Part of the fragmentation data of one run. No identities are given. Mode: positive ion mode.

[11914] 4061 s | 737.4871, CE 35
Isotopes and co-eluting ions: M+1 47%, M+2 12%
dominant, over 50%: m/z 423.1739 441.2719
major, 20 to 50%: m/z 605.5421 719.7899
minor, 5 to 20%: m/z 215.2466 551.4063 604.5338 731.7969

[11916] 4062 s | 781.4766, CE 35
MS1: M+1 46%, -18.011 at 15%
dominant, over 50%: m/z 441.3406 600.1711 764.3367
major, 20 to 50%: m/z 323.0472 405.2645 423.7106 442.2517 599.3557 605.2952 745.7198
minor, 5 to 20%: m/z 228.9975 283.1525 390.7203 406.4355 478.3445 533.8175 606.2581 727.0003

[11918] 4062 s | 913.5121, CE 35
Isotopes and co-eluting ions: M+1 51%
dominant, over 50%: m/z 296.8157 622.2856 651.6785 781.5595
major, 20 to 50%: m/z 325.7734 665.1503 721.0084

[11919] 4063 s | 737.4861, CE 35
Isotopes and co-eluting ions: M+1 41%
dominant, over 50%: m/z 441.1766 605.1286
major, 20 to 50%: m/z 423.2808 457.8792
minor, 5 to 20%: m/z 201.9754 383.1420 415.7292 465.2141 551.6379 591.0145 619.8139 683.4052
trace, up to 5%: m/z 278.8457

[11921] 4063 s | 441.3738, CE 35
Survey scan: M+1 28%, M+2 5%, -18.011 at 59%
dominant, over 50%: m/z 423.3632
minor, 5 to 20%: m/z 383.3615 405.4096 411.3428
trace, up to 5%: m/z 195.0895 203.1825 207.1994 215.2546 217.1846 229.2139 233.1648 245.2868 247.1781 261.2813 283.3186 287.3574 301.2521 365.2801

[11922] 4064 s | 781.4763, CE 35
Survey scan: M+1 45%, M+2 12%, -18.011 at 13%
dominant, over 50%: m/z 441.4985 442.4680 763.5895
major, 20 to 50%: m/z 322.8643 406.0949 423.1644 451.0575 582.4149 583.6981 599.0022 600.6678 605.1489 606.4294 617.9423 620.5451 684.5576 764.4034
minor, 5 to 20%: m/z 746.5396

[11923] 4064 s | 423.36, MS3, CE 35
dominant, over 50%: m/z 405.3389
major, 20 to 50%: m/z 203.1875 229.2980 255.1643 269.3146 365.3641
minor, 5 to 20%: m/z 161.2693 185.0370 201.2300 205.2600 215.2583 219.3150 227.0407 241.4775 243.1146 257.1330 259.2116 363.5367

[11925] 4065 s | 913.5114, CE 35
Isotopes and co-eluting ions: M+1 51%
dominant, over 50%: m/z 429.4977 781.5745
major, 20 to 50%: m/z 329.5427 469.1252

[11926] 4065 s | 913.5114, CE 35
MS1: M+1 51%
dominant, over 50%: m/z 781.0978
major, 20 to 50%: m/z 616.6650 634.9362 767.2748 782.2554
minor, 5 to 20%: m/z 267.3048 297.2007 423.3593 455.0147 497.5167 582.6603 599.1402 600.3568 605.3554 716.8097 763.3917 869.9016 895.0313

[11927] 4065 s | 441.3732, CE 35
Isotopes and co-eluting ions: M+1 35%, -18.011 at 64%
dominant, over 50%: m/z 423.3806
minor, 5 to 20%: m/z 365.3126 383.2940 405.4239 411.3529
trace, up to 5%: m/z 163.0842 189.1296 195.1295 203.1942 207.1916 217.0471 219.1747 221.1745 233.1952 245.1879 247.1661 255.2528 261.2471

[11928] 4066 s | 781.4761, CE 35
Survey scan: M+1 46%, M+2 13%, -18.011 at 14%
dominant, over 50%: m/z 424.4207 441.5070 764.3630
major, 20 to 50%: m/z 564.4218 600.7673 606.2666
minor, 5 to 20%: m/z 230.1146 304.8307 322.9477 442.3566 497.0708 552.1794 600.0660 605.3798 618.7350 683.2072 763.0319

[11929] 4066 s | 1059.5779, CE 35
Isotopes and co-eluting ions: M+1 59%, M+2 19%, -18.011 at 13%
dominant, over 50%: m/z 290.1711 933.5161 1000.7672
major, 20 to 50%: m/z 784.4478

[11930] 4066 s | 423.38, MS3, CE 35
dominant, over 50%: m/z 405.4557
major, 20 to 50%: m/z 201.1856 269.1649 283.3215
minor, 5 to 20%: m/z 173.0900 203.2410 213.2273 216.9548 219.2945 227.0527 229.3586 241.1654 243.1763 267.3586 285.3110 297.4539 299.2998 365.3404

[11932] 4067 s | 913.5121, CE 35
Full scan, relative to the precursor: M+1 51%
dominant, over 50%: m/z 441.4550 605.0064 781.0767
major, 20 to 50%: m/z 583.3734 767.1528 894.8019
minor, 5 to 20%: m/z 296.0305 351.3393 405.4360 406.4188 437.0709 440.4304 455.6653 459.2578 551.1613 599.4745 748.4814 891.8141

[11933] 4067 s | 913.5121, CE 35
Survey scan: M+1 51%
dominant, over 50%: m/z 783.4087
major, 20 to 50%: m/z 264.2265 584.8303 768.7806
minor, 5 to 20%: m/z 306.3213 619.1493 679.0231

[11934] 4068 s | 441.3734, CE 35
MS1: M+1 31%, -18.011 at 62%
dominant, over 50%: m/z 423.4674
minor, 5 to 20%: m/z 405.3683
trace, up to 5%: m/z 147.0515 189.1803 203.1735 207.1320 217.1489 219.2362 233.2152 243.1713 247.1866 259.2885 261.2539 285.3436 329.3423 365.3775 383.3285 411.4959

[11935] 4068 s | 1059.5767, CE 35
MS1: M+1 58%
dominant, over 50%: m/z 781.2633

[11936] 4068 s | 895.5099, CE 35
dominant, over 50%: m/z 453.0535 878.4668
major, 20 to 50%: m/z 720.8649 738.7465

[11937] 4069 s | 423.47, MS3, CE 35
dominant, over 50%: m/z 405.4313
major, 20 to 50%: m/z 203.0883 229.3297 231.1446 241.2187 255.2266 269.2924 285.2264 299.4059
minor, 5 to 20%: m/z 188.8407 199.0462 201.2384 215.3360 281.5302 283.3286 295.4240 367.2238 381.3524

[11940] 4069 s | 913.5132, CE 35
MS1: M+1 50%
dominant, over 50%: m/z 383.7723 753.8823 896.7888
major, 20 to 50%: m/z 498.3269
minor, 5 to 20%: m/z 418.8543 587.9099

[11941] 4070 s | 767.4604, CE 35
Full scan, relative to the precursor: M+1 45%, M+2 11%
dominant, over 50%: m/z 420.6812 637.5377 734.9816 750.6999
major, 20 to 50%: m/z 405.6633

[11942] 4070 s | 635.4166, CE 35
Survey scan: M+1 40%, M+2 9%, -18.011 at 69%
dominant, over 50%: m/z 494.4037 617.1683
major, 20 to 50%: m/z 599.4342 603.1646
minor, 5 to 20%: m/z 612.3163
trace, up to 5%: m/z 333.2700 362.9119 559.1061 603.8389

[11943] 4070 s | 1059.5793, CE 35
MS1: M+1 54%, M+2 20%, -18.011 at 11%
dominant, over 50%: m/z 744.3387 826.2538 999.6969
major, 20 to 50%: m/z 801.2845 981.8914

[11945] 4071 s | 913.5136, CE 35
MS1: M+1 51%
dominant, over 50%: m/z 436.6215 782.2605
major, 20 to 50%: m/z 606.5080 752.9189

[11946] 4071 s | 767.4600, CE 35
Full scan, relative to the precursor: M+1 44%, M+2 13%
dominant, over 50%: m/z 382.0256 411.2061 423.7231 527.3529 640.9885
major, 20 to 50%: m/z 423.0125 637.0341 732.8809

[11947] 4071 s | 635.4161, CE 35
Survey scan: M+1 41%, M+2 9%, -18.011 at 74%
dominant, over 50%: m/z 494.1371
minor, 5 to 20%: m/z 322.6802 345.2707 603.4611

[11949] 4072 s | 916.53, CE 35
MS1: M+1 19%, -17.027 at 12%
dominant, over 50%: m/z 894.9568
minor, 5 to 20%: m/z 609.2748

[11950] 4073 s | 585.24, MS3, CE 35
dominant, over 50%: m/z 460.2999 462.2915
major, 20 to 50%: m/z 567.4835
minor, 5 to 20%: m/z 297.2175 337.3089 338.2159 464.2660
trace, up to 5%: m/z 245.2861 271.0314 289.0198 293.1452 315.3241 339.5091 341.1803 422.2292 442.4466 448.6249 449.5428

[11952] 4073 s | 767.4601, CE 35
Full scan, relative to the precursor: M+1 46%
dominant, over 50%: m/z 217.1819 721.2898

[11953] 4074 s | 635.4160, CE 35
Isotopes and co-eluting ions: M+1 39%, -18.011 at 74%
dominant, over 50%: m/z 494.5015 599.3398 617.1553
major, 20 to 50%: m/z 603.4553
minor, 5 to 20%: m/z 267.3320 275.3296 443.4309 493.3094 565.9892 575.3487 585.5026

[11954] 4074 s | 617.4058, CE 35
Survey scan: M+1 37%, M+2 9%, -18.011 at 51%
dominant, over 50%: m/z 585.3232
minor, 5 to 20%: m/z 599.3483
trace, up to 5%: m/z 423.3243 598.6447

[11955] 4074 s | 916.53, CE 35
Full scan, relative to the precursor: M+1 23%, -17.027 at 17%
dominant, over 50%: m/z 298.3786 593.6722 676.8389

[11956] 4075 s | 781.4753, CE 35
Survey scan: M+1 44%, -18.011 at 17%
dominant, over 50%: m/z 423.3218 477.5103 548.6893
major, 20 to 50%: m/z 441.1146 498.5314 511.5743 727.6556 745.5313

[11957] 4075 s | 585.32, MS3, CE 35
dominant, over 50%: m/z 460.3394 462.1724
major, 20 to 50%: m/z 337.1589 567.3467
minor, 5 to 20%: m/z 448.3499 450.3715
trace, up to 5%: m/z 293.3251 297.5302 315.2236 338.3229 418.3104 422.4437 442.3363 449.3543 462.8798 464.1633 499.2512 549.3271

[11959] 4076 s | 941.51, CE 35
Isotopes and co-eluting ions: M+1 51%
dominant, over 50%: m/z 896.2228 923.3969

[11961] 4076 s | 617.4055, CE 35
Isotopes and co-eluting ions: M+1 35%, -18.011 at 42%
dominant, over 50%: m/z 585.2729
minor, 5 to 20%: m/z 599.3058
trace, up to 5%: m/z 494.3607 567.4060 581.5087

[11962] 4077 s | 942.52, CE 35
dominant, over 50%: m/z 508.4765
major, 20 to 50%: m/z 504.7305 669.5530
minor, 5 to 20%: m/z 382.2718 701.0529 873.2181

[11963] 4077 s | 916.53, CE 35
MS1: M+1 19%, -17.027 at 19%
dominant, over 50%: m/z 462.6024 665.6282 755.5021

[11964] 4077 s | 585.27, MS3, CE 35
dominant, over 50%: m/z 460.3495 462.3037
major, 20 to 50%: m/z 337.2286 567.2961
minor, 5 to 20%: m/z 297.2800 418.3905 422.3509 448.2794 464.4297
trace, up to 5%: m/z 188.7585 245.2760 271.1878 311.2180 420.5889 434.3466 448.9533 450.2181 543.3835

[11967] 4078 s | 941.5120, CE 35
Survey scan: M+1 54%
dominant, over 50%: m/z 902.3392
major, 20 to 50%: m/z 440.1891 924.4094
minor, 5 to 20%: m/z 637.4990 638.5537 737.7460

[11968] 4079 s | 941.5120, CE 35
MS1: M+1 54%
dominant, over 50%: m/z 539.4733 797.3018 903.1965 926.5068
major, 20 to 50%: m/z 408.4672 617.0525
minor, 5 to 20%: m/z 581.0872

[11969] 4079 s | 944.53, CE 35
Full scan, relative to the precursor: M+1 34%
dominant, over 50%: m/z 320.0142 599.5723
major, 20 to 50%: m/z 864.2340 866.4531

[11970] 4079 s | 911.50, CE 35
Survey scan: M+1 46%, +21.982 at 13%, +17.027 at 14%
dominant, over 50%: m/z 423.3909 581.4647
minor, 5 to 20%: m/z 599.1470 713.2844
trace, up to 5%: m/z 893.1396

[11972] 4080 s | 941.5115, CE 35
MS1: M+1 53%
dominant, over 50%: m/z 922.6302
minor, 5 to 20%: m/z 421.6980 567.3064

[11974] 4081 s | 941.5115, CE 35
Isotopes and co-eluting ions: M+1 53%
dominant, over 50%: m/z 703.2344 797.3918 860.5176
major, 20 to 50%: m/z 632.2036
minor, 5 to 20%: m/z 599.5748 699.0790

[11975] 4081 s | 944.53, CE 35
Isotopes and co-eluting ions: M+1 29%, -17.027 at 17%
dominant, over 50%: m/z 407.3278 424.7193 571.5486 754.2676 843.8882 870.7951 909.6389
major, 20 to 50%: m/z 296.2665 542.3669 628.6781 796.8623
minor, 5 to 20%: m/z 797.9213

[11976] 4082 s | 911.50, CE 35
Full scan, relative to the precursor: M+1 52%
dominant, over 50%: m/z 423.4457 581.4683
minor, 5 to 20%: m/z 405.2849 441.5333 599.7303 653.3638 793.7236 892.4117 893.2944
trace, up to 5%: m/z 365.4242 479.1727 537.1031 617.3546 713.4172

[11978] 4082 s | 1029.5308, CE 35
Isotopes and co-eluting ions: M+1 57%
dominant, over 50%: m/z 396.6560 1010.5824

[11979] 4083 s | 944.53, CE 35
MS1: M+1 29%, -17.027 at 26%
dominant, over 50%: m/z 423.1207 600.3210 618.2292
major, 20 to 50%: m/z 645.8620

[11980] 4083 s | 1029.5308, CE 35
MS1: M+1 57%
dominant, over 50%: m/z 341.7607 729.5532
major, 20 to 50%: m/z 812.3304 994.0413

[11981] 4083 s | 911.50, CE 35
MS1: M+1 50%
dominant, over 50%: m/z 423.3011 581.4611
minor, 5 to 20%: m/z 365.0448 389.2237 405.4583 441.2198 599.6110 892.6060 893.4958
trace, up to 5%: m/z 323.3765 329.0735 435.3229 479.9656 537.2735 555.6935 562.1110 748.8636

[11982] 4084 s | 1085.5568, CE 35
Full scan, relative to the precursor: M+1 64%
dominant, over 50%: m/z 613.5685 978.3645 1041.4941 1066.9592
major, 20 to 50%: m/z 575.7378 600.5469 777.5851 841.3781 934.7686 1067.9187

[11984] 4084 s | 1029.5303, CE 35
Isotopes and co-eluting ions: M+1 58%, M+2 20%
dominant, over 50%: m/z 1017.3236
minor, 5 to 20%: m/z 500.7795 1011.1758

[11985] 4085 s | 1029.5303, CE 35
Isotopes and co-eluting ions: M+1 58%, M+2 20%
dominant, over 50%: m/z 974.2085
major, 20 to 50%: m/z 549.3900

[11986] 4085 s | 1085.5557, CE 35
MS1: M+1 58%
dominant, over 50%: m/z 999.0820
major, 20 to 50%: m/z 645.0284 987.5323
minor, 5 to 20%: m/z 629.3745 1067.2891

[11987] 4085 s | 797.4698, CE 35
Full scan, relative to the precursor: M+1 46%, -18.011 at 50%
dominant, over 50%: m/z 441.3104 599.2950
major, 20 to 50%: m/z 423.3745 581.4530 617.1208
minor, 5 to 20%: m/z 364.8406 410.8468 440.0712 779.3311
trace, up to 5%: m/z 233.0755 281.1232 284.8505 339.2048 357.0276 403.2244 519.5235 634.7651 717.2079

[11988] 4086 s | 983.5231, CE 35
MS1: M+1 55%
dominant, over 50%: m/z 967.0787
major, 20 to 50%: m/z 835.2886
minor, 5 to 20%: m/z 291.2143 389.3494 525.2909 675.2615 803.8455 959.8102

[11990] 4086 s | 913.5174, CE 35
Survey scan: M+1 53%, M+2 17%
dominant, over 50%: m/z 423.2254 583.2242 869.1924 892.7759
major, 20 to 50%: m/z 405.3281 464.4625

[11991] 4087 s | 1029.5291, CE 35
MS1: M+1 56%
dominant, over 50%: m/z 959.4224 1015.0104

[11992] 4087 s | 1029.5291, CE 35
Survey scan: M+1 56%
dominant, over 50%: m/z 909.0200
major, 20 to 50%: m/z 1012.5521
minor, 5 to 20%: m/z 529.7975 814.1573

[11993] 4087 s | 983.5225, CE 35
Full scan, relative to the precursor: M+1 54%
dominant, over 50%: m/z 421.6970 525.3256 700.2162 851.4805 938.8851
major, 20 to 50%: m/z 316.1344 465.0688
minor, 5 to 20%: m/z 835.7068

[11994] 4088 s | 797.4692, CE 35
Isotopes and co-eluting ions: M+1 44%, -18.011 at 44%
dominant, over 50%: m/z 423.4831 599.4531
major, 20 to 50%: m/z 441.3014 581.5262
minor, 5 to 20%: m/z 311.3419 397.3221 580.7960 616.5775 743.0760 774.6578
trace, up to 5%: m/z 337.3480 365.0651 380.7344 383.0577 479.3164 593.5101 617.4267 634.3770

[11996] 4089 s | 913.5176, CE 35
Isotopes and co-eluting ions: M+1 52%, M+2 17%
dominant, over 50%: m/z 425.4634 671.7418
major, 20 to 50%: m/z 503.3139 582.4052 721.5917
minor, 5 to 20%: m/z 877.6814

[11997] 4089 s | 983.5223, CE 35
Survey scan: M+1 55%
dominant, over 50%: m/z 909.3752
major, 20 to 50%: m/z 649.4240 771.2831 797.9131
minor, 5 to 20%: m/z 431.3879 526.1080

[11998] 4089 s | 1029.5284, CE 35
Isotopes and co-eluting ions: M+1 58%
dominant, over 50%: m/z 849.3829 995.2368
minor, 5 to 20%: m/z 620.7918 833.3176 851.7195 959.0322

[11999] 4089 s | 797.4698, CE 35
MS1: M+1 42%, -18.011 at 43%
dominant, over 50%: m/z 441.4695 599.2841
major, 20 to 50%: m/z 423.3638 581.2886
minor, 5 to 20%: m/z 405.3796 440.7036 616.5451 617.2150
trace, up to 5%: m/z 285.1318 299.2719 327.2419 343.3657 383.4451 407.1235 409.3204 563.7211 634.9306 680.5764

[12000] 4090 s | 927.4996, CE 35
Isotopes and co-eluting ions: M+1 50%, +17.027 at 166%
dominant, over 50%: m/z 597.2125
major, 20 to 50%: m/z 421.2435 439.2245 615.0359 781.2671 795.4473
minor, 5 to 20%: m/z 285.1888 633.4212 712.7289 765.0283 787.1984 883.2923
trace, up to 5%: m/z 251.2663 339.2616 431.5140 456.8520 749.8657 769.5352

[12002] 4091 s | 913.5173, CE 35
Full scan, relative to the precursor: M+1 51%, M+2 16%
dominant, over 50%: m/z 366.2987 406.5516 523.7429
major, 20 to 50%: m/z 424.0871

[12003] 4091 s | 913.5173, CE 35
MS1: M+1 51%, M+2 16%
dominant, over 50%: m/z 362.6917 422.6608 742.7759 751.0897 782.5720
major, 20 to 50%: m/z 767.7685 795.7372 877.6524

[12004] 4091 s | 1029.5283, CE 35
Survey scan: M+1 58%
dominant, over 50%: m/z 995.4451
major, 20 to 50%: m/z 546.0001

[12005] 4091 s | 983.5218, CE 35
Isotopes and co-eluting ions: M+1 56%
dominant, over 50%: m/z 819.8008
major, 20 to 50%: m/z 518.1998 954.1223

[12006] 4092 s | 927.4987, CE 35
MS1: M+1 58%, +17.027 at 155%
dominant, over 50%: m/z 880.8441
major, 20 to 50%: m/z 347.2190 377.8035 597.1726 615.0733 795.4454 849.8794
minor, 5 to 20%: m/z 421.0256 439.5234 469.2848 597.7908 633.1810 687.3016 688.3862 818.4792 848.9390

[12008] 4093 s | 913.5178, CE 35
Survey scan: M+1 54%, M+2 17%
dominant, over 50%: m/z 423.3878 487.2862 529.4670 667.6257
major, 20 to 50%: m/z 558.1589 898.0298

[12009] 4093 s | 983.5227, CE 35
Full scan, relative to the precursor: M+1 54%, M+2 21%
dominant, over 50%: m/z 755.9693
major, 20 to 50%: m/z 675.5619
minor, 5 to 20%: m/z 315.3465 540.6855 547.8055 617.1724 820.5452

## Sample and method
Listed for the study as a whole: food metagenome, blank sample
MS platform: LTQ-FT (Thermo Fisher Scientific)
Sample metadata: organism: food metagenome; food: Tofu
Title: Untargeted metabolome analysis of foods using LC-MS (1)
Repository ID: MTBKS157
